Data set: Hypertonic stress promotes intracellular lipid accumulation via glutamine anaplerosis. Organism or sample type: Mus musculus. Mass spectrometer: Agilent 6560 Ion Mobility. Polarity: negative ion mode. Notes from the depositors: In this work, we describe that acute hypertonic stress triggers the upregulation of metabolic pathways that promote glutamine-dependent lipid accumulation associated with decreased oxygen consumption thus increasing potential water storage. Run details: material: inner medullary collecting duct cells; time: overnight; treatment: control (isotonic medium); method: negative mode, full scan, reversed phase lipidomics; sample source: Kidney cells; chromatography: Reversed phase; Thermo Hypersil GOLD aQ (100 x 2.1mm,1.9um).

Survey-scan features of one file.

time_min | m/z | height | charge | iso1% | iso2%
7.48 | 525.024 | 9.4e3 | - | - | -
7.48 | 475.020 | 9.3e3 | - | - | -
7.48 | 283.005 | 9.2e3 | - | - | -
7.48 | 555.024 | 8.5e3 | - | - | -
7.48 | 305.007 | 7.9e3 | - | - | -
7.48 | 244.997 | 7.7e3 | - | - | -
7.49 | 139.007 | 1.2e4 | - | - | -
7.49 | 473.015 | 1.1e4 | - | - | -
7.49 | 111.045 | 1.1e4 | - | - | -
7.49 | 629.031 | 9.6e3 | - | - | -
7.49 | 327.007 | 8.6e3 | - | - | -
7.49 | 457.017 | 8.4e3 | - | - | -
7.49 | 461.237 | 8.1e3 | - | - | -
7.49 | 521.027 | 8.0e3 | - | - | -
7.51 | 994.589 | 1.6e4 | 1 | 71 | -
7.51 | 459.229 | 1.5e4 | - | - | -
7.51 | 155.071 | 1.3e4 | - | - | -
7.51 | 387.202 | 1.2e4 | - | - | -
7.51 | 431.228 | 1.1e4 | - | - | -
7.51 | 373.186 | 1.1e4 | - | - | -
7.51 | 231.087 | 1.0e4 | - | - | -
7.51 | 367.009 | 1.0e4 | - | - | -
7.51 | 299.150 | 1.0e4 | - | - | -
7.51 | 445.243 | 9.4e3 | - | - | -
7.51 | 631.030 | 9.0e3 | - | - | -
7.51 | 315.144 | 8.8e3 | - | - | -
7.51 | 299.185 | 8.2e3 | - | - | -
7.51 | 447.223 | 8.2e3 | - | - | -
7.51 | 397.332 | 7.9e3 | - | - | -
7.51 | 763.045 | 7.9e3 | - | - | -
7.51 | 429.211 | 7.7e3 | - | - | -
7.53 | 265.148 | 2.0e4 | - | - | -
7.53 | 297.153 | 1.6e4 | - | - | -
7.53 | 788.544 | 1.4e4 | 1 | 57 | -
7.53 | 339.199 | 1.3e4 | - | - | -
7.53 | 329.160 | 1.3e4 | - | - | -
7.53 | 489.273 | 1.3e4 | - | - | -
7.53 | 345.155 | 1.1e4 | - | - | -
7.53 | 415.232 | 1.1e4 | - | - | -
7.53 | 287.117 | 1.0e4 | - | - | -
7.53 | 127.040 | 1.0e4 | - | - | -
7.53 | 403.197 | 1.0e4 | - | - | -
7.53 | 341.185 | 9.9e3 | - | - | -
7.53 | 317.160 | 9.7e3 | - | - | -
7.53 | 403.013 | 9.7e3 | - | - | -
7.53 | 451.016 | 9.7e3 | - | - | -
7.53 | 453.394 | 9.4e3 | - | - | -
7.53 | 327.167 | 9.0e3 | - | - | -
7.53 | 355.285 | 8.7e3 | - | - | -
7.53 | 199.004 | 8.5e3 | - | - | -
7.53 | 667.515 | 8.4e3 | - | - | -
7.53 | 139.076 | 8.2e3 | - | - | -
7.53 | 807.049 | 8.1e3 | - | - | -
7.53 | 433.242 | 8.0e3 | - | - | -
7.53 | 371.206 | 7.9e3 | - | - | -
7.53 | 331.175 | 7.8e3 | - | - | -
7.53 | 385.185 | 7.7e3 | - | - | -
7.53 | 359.169 | 7.7e3 | - | - | -
7.53 | 381.175 | 7.7e3 | - | - | -
7.54 | 551.380 | 1.3e4 | - | - | -
7.54 | 299.259 | 1.3e4 | - | - | -
7.54 | 666.510 | 1.1e4 | - | - | -
7.54 | 185.082 | 1.1e4 | - | - | -
7.54 | 461.018 | 1.1e4 | - | - | -
7.54 | 557.027 | 9.0e3 | - | - | -
7.54 | 129.976 | 8.7e3 | - | - | -
7.54 | 389.181 | 8.5e3 | - | - | -
7.54 | 327.253 | 8.2e3 | - | - | -
7.54 | 293.177 | 8.2e3 | - | - | -
7.54 | 475.255 | 8.1e3 | - | - | -
7.54 | 491.282 | 7.8e3 | - | - | -
7.56 | 721.041 | 9.9e3 | - | - | -
7.56 | 541.026 | 9.8e3 | - | - | -
7.56 | 411.016 | 9.4e3 | - | - | -
7.56 | 795.046 | 8.6e3 | - | - | -
7.56 | 511.435 | 8.3e3 | - | - | -
7.56 | 257.139 | 7.8e3 | - | - | -
7.58 | 479.021 | 1.1e4 | - | - | -
7.58 | 669.457 | 1.0e4 | - | - | -
7.58 | 349.008 | 1.0e4 | - | - | -
7.58 | 361.009 | 9.8e3 | - | - | -
7.58 | 503.019 | 9.7e3 | - | - | -
7.58 | 635.033 | 9.3e3 | - | - | -
7.58 | 831.050 | 8.6e3 | - | - | -
7.58 | 839.049 | 8.5e3 | - | - | -
7.59 | 423.384 | 2.2e4 | - | - | -
7.59 | 665.036 | 1.0e4 | - | - | -
7.59 | 481.425 | 9.3e3 | - | - | -
7.59 | 379.012 | 8.6e3 | - | - | -
7.61 | 429.017 | 1.0e4 | - | - | -
7.61 | 409.011 | 8.5e3 | - | - | -
7.63 | 319.264 | 1.7e4 | - | - | -
7.63 | 305.020 | 8.3e3 | - | - | -
7.63 | 158.977 | 8.0e3 | - | - | -
7.66 | 285.004 | 8.5e3 | - | - | -
7.68 | 226.996 | 1.2e4 | - | - | -
7.68 | 325.005 | 9.7e3 | - | - | -
7.68 | 295.005 | 9.1e3 | - | - | -
7.68 | 393.014 | 8.7e3 | - | - | -
7.68 | 223.000 | 8.1e3 | - | - | -
